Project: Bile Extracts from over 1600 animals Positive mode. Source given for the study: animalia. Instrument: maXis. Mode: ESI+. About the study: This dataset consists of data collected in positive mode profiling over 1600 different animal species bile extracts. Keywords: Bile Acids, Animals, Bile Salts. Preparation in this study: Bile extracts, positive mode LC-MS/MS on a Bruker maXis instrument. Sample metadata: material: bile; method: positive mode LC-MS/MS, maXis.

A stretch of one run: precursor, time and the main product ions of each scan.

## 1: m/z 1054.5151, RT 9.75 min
+++ [>50%]: 782.559. ++ [10-50%]: 146.981 218.928 226.955 599.508 600.505 673.631 723.497 724.485 782.472 783.565 784.565 850.548. + [<10%]: 123.043 206.895 222.970 264.271 355.072 577.509 599.424 625.202 723.376 757.540 757.589 780.542 782.340 782.402 786.563 850.499 851.552 920.617 985.236 987.241.

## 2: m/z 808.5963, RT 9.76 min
+++ [>50%]: 672.628. ++ [10-50%]: 146.979 184.069 673.629 674.631. + [<10%]: 216.923 226.952 270.970 603.529 604.533 625.500 625.536 626.512 627.540 672.484 673.454 673.537 749.485 749.519 750.502 751.513.

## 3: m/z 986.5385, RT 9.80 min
+++ [>50%]: 782.564 783.571. ++ [10-50%]: 782.460 784.587 850.559 851.526. + [<10%]: 216.923 218.923 239.099 240.087 270.971 299.065 300.054 359.011 371.100 431.084 447.919 503.115 505.084 673.583 723.469 723.504 724.512 756.549 782.284 782.349 782.388 784.470 785.558 850.349 850.482 852.571 856.736 918.520 919.551 985.011.

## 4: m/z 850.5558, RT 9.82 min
+++ [>50%]: 146.981 599.503 723.493 782.568. ++ [10-50%]: 577.516 600.503 724.492 783.574 784.575. + [<10%]: 146.935 147.021 147.984 164.996 216.924 226.952 270.969 441.243 467.243 468.231 504.357 577.428 578.519 579.516 597.477 598.483 599.335 601.491 725.482 725.561 780.552 782.346 783.477 784.458 784.500 785.573 848.650.

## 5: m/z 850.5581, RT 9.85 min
+++ [>50%]: 146.982 723.494 782.567. ++ [10-50%]: 577.485 577.522 599.502 600.498 724.501 783.577 784.578. + [<10%]: 135.116 147.984 164.993 216.921 226.945 239.228 265.258 467.262 504.345 526.320 578.535 600.366 600.440 601.503 672.639 685.431 721.488 722.469 723.333 725.451 725.499 725.545 780.551 781.548 785.586 848.657.

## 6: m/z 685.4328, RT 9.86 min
+++ [>50%]: 685.432.

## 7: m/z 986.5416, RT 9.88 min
+++ [>50%]: 782.562 783.572. ++ [10-50%]: 146.978 325.273 599.491 600.510 723.485 784.578. + [<10%]: 167.061 226.953 240.086 270.977 273.198 300.047 319.168 323.152 323.219 325.129 325.194 325.219 328.232 356.070 363.023 578.522 599.440 685.447 686.450 723.443 724.429 724.496 780.559 782.262 782.437 783.436 784.519 850.543.

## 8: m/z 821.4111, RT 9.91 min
+++ [>50%]: 685.429. ++ [10-50%]: 686.432 687.444 697.482. + [<10%]: 135.000 146.977 153.142 157.080 158.095 158.134 158.951 159.102 162.098 184.072 216.920 218.927 226.934 226.955 227.955 283.292 312.297 414.851 551.496 573.472 574.488 638.587 685.251 688.464 697.290 698.454 704.461 756.449 756.493 756.551 757.496 757.557.

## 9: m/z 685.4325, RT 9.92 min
+++ [>50%]: 685.432.

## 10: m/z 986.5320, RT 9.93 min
+++ [>50%]: 782.567 783.573. ++ [10-50%]: 146.983 723.491 784.550 784.594. + [<10%]: 167.053 216.916 226.952 239.094 270.967 321.161 325.199 327.220 420.876 527.305 577.522 578.512 599.450 599.497 600.498 601.498 685.430 697.476 723.290 723.364 724.381 724.422 724.493 725.485 756.515 780.554 782.339 782.425 783.471 851.562.

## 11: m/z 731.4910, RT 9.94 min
+++ [>50%]: 184.072 687.444. ++ [10-50%]: 686.442 688.439. + [<10%]: 124.983 226.944 663.441 672.594 685.427 686.243 686.298 687.315 689.438 727.442 728.465.

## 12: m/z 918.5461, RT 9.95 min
+++ [>50%]: 146.981 782.572. ++ [10-50%]: 577.509 577.533 599.503 600.509 723.496 724.491 783.574 784.586. + [<10%]: 124.991 164.999 216.927 226.952 257.131 284.913 412.847 441.243 478.341 526.304 578.522 579.532 599.373 600.460 601.516 724.334 724.449 725.430 725.493 726.503 780.518 780.552 782.409 784.508 785.512 785.592.

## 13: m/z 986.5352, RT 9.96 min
+++ [>50%]: 782.570. ++ [10-50%]: 146.981 216.924 599.491 600.504 723.462 723.496 724.492 782.401 783.564 784.576. + [<10%]: 218.915 226.949 270.986 321.163 326.165 352.901 356.025 359.006 360.036 361.265 577.513 578.523 597.496 685.434 724.429 780.544 781.529 782.351 783.408 784.452 785.516 785.578 850.536 850.587 851.564.

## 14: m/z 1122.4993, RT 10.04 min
+++ [>50%]: 782.566. ++ [10-50%]: 146.981 226.950 723.495 724.480 756.551 783.574 784.573 850.556. + [<10%]: 216.918 226.918 270.972 286.907 294.933 480.847 577.535 578.445 599.513 647.507 714.743 780.545 782.396 784.521 851.558 918.481 988.530.

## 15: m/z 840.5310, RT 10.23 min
+++ [>50%]: 146.981 226.952. ++ [10-50%]: 158.952 294.925 362.927 578.518 599.504 600.508 723.504 782.579 783.547. + [<10%]: 147.985 193.115 270.957 352.874 362.824 430.859 430.913 434.889 498.910 507.829 559.556 586.472 600.466 601.510 613.594 723.460 724.504.

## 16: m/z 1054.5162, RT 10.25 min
+++ [>50%]: 782.565 783.562. ++ [10-50%]: 146.981 226.951 355.077 599.470 723.485 724.489 784.552. + [<10%]: 146.942 158.952 216.917 239.224 350.983 352.882 359.023 371.095 373.025 478.311 600.491 686.591 686.639 724.411 756.458 756.558 757.548 780.502 782.428 783.473 784.477 850.535 851.511 854.642 855.747.

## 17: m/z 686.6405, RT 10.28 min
+++ [>50%]: 686.638. + [<10%]: 226.928 226.951 270.968 356.042 683.612 684.618.

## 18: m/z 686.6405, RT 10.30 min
+++ [>50%]: 686.641. + [<10%]: 135.010 167.013 216.922 349.116 355.047 425.136 497.221 553.963 569.096 683.619.

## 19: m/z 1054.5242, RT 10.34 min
+++ [>50%]: 782.572. ++ [10-50%]: 146.981 226.953 355.070 599.508 723.482 724.503 783.574 784.559. + [<10%]: 158.952 158.970 218.915 281.044 284.913 359.021 362.921 373.090 577.524 600.459 724.420 780.533 783.395 808.588 850.546 851.560 854.695.

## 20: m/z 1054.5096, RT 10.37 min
+++ [>50%]: 782.571. ++ [10-50%]: 146.983 226.954 599.495 723.493 724.472 783.579 784.552 784.585 854.667. + [<10%]: 158.965 172.075 176.082 216.928 226.908 270.970 299.057 355.062 356.099 362.907 422.885 573.464 600.490 721.425 723.374 725.459 756.554 780.563 782.391 782.745 848.672 850.523 854.609.

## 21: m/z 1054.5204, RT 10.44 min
+++ [>50%]: 782.570 783.564. ++ [10-50%]: 146.980 158.960 226.949 299.058 723.477 784.584. + [<10%]: 216.921 239.095 294.932 327.076 359.029 369.118 599.504 600.458 600.518 723.609 724.461 780.544 781.553 782.421 785.579 850.541 851.466.

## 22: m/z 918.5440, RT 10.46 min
+++ [>50%]: 146.981 723.490 782.568. ++ [10-50%]: 158.966 226.954 577.516 599.499 600.503 724.495 783.568 784.570. + [<10%]: 158.940 164.989 204.061 311.013 313.824 478.292 478.348 577.375 577.435 578.525 600.339 600.437 601.499 716.664 718.624 718.669 719.013 723.304 723.359 724.352 778.495 780.550 781.490 783.456 785.544.

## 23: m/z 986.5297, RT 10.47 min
+++ [>50%]: 782.569. ++ [10-50%]: 146.977 226.948 599.498 600.507 723.485 782.485 783.562 784.581. + [<10%]: 135.006 147.983 158.965 226.912 294.906 314.979 327.193 430.901 440.890 440.977 577.517 578.520 599.420 718.667 724.414 724.469 724.510 756.535 780.534 781.490 782.337 783.478 784.544 850.506 850.561 851.668 854.685.

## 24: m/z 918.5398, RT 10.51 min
+++ [>50%]: 146.981 782.566. ++ [10-50%]: 158.958 226.953 577.499 577.528 599.497 600.503 723.494 724.495 782.470 783.570 784.573. + [<10%]: 150.912 164.992 171.024 176.153 270.974 362.914 513.418 526.322 578.518 598.443 599.398 601.506 645.180 723.385 725.496 780.528 781.566 782.403 784.494 851.543 854.668 855.705.

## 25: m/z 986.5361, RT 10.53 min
+++ [>50%]: 782.569. ++ [10-50%]: 146.979 226.952 599.510 723.493 724.489 783.577 784.563. + [<10%]: 146.958 270.973 362.919 430.902 526.322 577.476 577.521 600.501 678.988 718.639 724.424 725.508 782.326 850.521 850.564 851.611.

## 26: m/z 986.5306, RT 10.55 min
+++ [>50%]: 782.563. ++ [10-50%]: 146.982 226.945 599.490 723.472 783.515 783.585 784.554 784.597. + [<10%]: 146.943 158.969 218.924 226.905 239.228 294.933 362.928 577.520 600.417 600.462 600.506 601.501 718.630 723.416 724.485 725.478 756.552 780.562 781.548 782.275 782.328 784.506 785.588 850.523 851.578 852.603 855.747.

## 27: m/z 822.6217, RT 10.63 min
+++ [>50%]: 686.637. ++ [10-50%]: 146.981 158.963 226.942 687.646 688.640 697.437 697.511 756.544. + [<10%]: 146.918 200.951 284.931 289.010 362.929 492.375 551.495 570.536 573.413 573.476 686.448 687.540 688.692 698.501 756.454 757.584 820.648.

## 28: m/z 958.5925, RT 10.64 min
+++ [>50%]: 226.950. ++ [10-50%]: 158.962 294.935 756.546 757.565. + [<10%]: 146.979 159.953 164.987 573.477 686.635 687.643 697.492 698.481 757.503 829.675.

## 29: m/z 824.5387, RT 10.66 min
+++ [>50%]: 686.648. ++ [10-50%]: 146.983 226.953 687.638 688.637 697.484 698.479 756.547. + [<10%]: 158.963 184.052 207.086 216.927 290.965 522.955 551.423 551.513 573.450 574.481 686.522 697.431 699.468 754.508 757.541 757.583 758.579 820.649 822.813.

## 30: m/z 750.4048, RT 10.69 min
+++ [>50%]: 686.643 709.375 711.378. ++ [10-50%]: 184.066 226.947 270.975 616.549 710.293 710.382 712.382. + [<10%]: 135.008 158.963 216.926 410.861 693.251 709.107 709.272 712.286.

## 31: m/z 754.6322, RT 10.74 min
+++ [>50%]: 146.981 686.642. ++ [10-50%]: 551.486 573.482 574.484 686.537 687.637 688.652 697.462. + [<10%]: 95.090 123.106 146.948 158.961 184.075 239.234 339.015 441.242 485.237 500.298 551.443 552.511 553.474 688.565 697.181 697.414 698.468 709.389 710.350 710.415 711.374 712.389.

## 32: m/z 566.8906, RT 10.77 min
+++ [>50%]: 158.963 226.950. ++ [10-50%]: 453.264. + [<10%]: 158.931 202.136 227.961 254.271 283.248 311.202 311.318 431.285 451.244 452.251 454.234.

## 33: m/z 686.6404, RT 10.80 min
+++ [>50%]: 686.638. + [<10%]: 164.922 175.046 219.053 226.946 317.196 684.545 684.709.

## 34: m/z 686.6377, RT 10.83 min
+++ [>50%]: 686.641. ++ [10-50%]: 317.168 317.209. + [<10%]: 135.003 226.941 461.040 483.256 521.160 616.566.

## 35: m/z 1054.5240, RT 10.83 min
+++ [>50%]: 782.571. ++ [10-50%]: 146.979 226.949 599.496 723.435 723.500 782.460 783.571 784.576 850.559. + [<10%]: 146.947 158.960 167.054 225.055 239.093 269.989 299.051 333.237 355.069 356.073 430.875 756.575 782.375 783.425 783.678 784.519 850.623.

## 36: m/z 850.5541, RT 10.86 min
+++ [>50%]: 146.981 723.501 782.569. ++ [10-50%]: 577.520 578.536 599.499 600.504 724.500 783.571 784.575. + [<10%]: 158.967 164.996 226.947 239.243 260.951 379.910 467.239 468.270 576.512 578.496 579.528 599.266 599.397 600.425 601.454 601.492 722.489 723.289 724.395 725.480 780.288 780.555 781.545 783.350 783.462 784.350.

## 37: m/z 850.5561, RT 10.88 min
+++ [>50%]: 146.982 599.500 782.569. ++ [10-50%]: 577.517 600.471 600.508 723.494 724.486 782.440 783.559 784.576. + [<10%]: 147.983 148.038 164.991 226.945 239.236 242.942 264.991 504.353 526.337 577.464 578.506 597.478 599.287 599.409 601.443 601.495 722.453 723.378 725.496 780.544 781.573 782.365 783.445 784.532 785.554.

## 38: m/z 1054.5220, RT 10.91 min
+++ [>50%]: 782.576 783.571. ++ [10-50%]: 146.982 599.491 723.469 724.502 782.455 850.539. + [<10%]: 147.960 226.964 239.088 295.092 300.069 355.063 429.071 462.961 781.547 782.410 784.528 851.581 901.404.

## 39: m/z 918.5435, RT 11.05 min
+++ [>50%]: 146.980 723.497 782.570. ++ [10-50%]: 577.531 599.505 600.512 724.441 724.488 783.492 783.572 784.575. + [<10%]: 164.989 226.943 441.240 577.455 578.526 597.470 599.403 600.472 601.501 602.509 657.620 723.334 725.486 725.524 782.389 783.426 850.611 850.670 851.695.

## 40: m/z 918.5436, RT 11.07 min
+++ [>50%]: 782.569. ++ [10-50%]: 146.982 577.481 577.519 599.452 599.503 600.487 723.490 724.503 783.565 784.560 784.591 850.681. + [<10%]: 147.982 165.002 226.939 349.421 578.348 578.526 599.395 600.550 601.477 601.518 721.497 724.363 725.483 780.562 781.559 782.374 784.480 785.588 851.688.
